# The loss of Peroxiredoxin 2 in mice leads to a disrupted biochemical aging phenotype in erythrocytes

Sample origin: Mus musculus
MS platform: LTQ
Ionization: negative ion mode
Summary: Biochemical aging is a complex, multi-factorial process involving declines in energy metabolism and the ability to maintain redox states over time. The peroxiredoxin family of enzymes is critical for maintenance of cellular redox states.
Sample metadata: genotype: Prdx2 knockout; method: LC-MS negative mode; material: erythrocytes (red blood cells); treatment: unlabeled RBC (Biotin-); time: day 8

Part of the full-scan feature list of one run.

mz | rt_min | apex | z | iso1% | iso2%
289.3 | 5.66 | 4.2e3 | - | - | -
906.0 | 5.66 | 3.9e3 | - | - | -
548.3 | 5.67 | 1.3e4 | - | - | -
845.5 | 5.67 | 1.2e4 | - | - | -
209.2 | 5.67 | 1.1e4 | - | - | -
358.2 | 5.67 | 8.6e3 | - | - | -
804.4 | 5.67 | 8.1e3 | - | - | -
794.4 | 5.67 | 7.2e3 | - | - | -
610.5 | 5.67 | 6.5e3 | - | - | -
889.3 | 5.67 | 6.2e3 | - | - | -
273.4 | 5.67 | 5.8e3 | - | - | -
258.4 | 5.67 | 4.1e3 | - | - | -
667.7 | 5.67 | 3.5e3 | - | - | -
407.5 | 5.68 | 1.4e4 | - | - | -
257.3 | 5.68 | 1.3e4 | - | - | -
298.4 | 5.68 | 1.1e4 | - | - | -
895.8 | 5.68 | 4.3e3 | - | - | -
780.3 | 5.68 | 3.8e3 | - | - | -
809.5 | 5.68 | 3.2e3 | - | - | -
792.6 | 5.69 | 1.6e4 | - | - | -
131.2 | 5.69 | 1.4e4 | - | - | -
452.4 | 5.69 | 1.3e4 | - | - | -
259.1 | 5.69 | 1.0e4 | - | - | -
848.5 | 5.69 | 9.7e3 | - | - | -
374.8 | 5.69 | 9.5e3 | - | - | -
636.9 | 5.69 | 8.4e3 | - | - | -
868.2 | 5.69 | 8.0e3 | - | - | -
661.6 | 5.69 | 7.8e3 | - | - | -
901.6 | 5.69 | 5.9e3 | - | - | -
692.2 | 5.69 | 5.1e3 | - | - | -
710.7 | 5.69 | 3.9e3 | - | - | -
563.5 | 5.69 | 3.6e3 | - | - | -
654.3 | 5.69 | 2.8e3 | - | - | -
778.4 | 5.69 | 1.0e4 | - | - | -
439.5 | 5.69 | 9.3e3 | - | - | -
385.4 | 5.69 | 8.0e3 | - | - | -
622.4 | 5.69 | 7.9e3 | - | - | -
748.7 | 5.69 | 7.6e3 | - | - | -
641.2 | 5.69 | 7.5e3 | - | - | -
261.2 | 5.69 | 7.1e3 | - | - | -
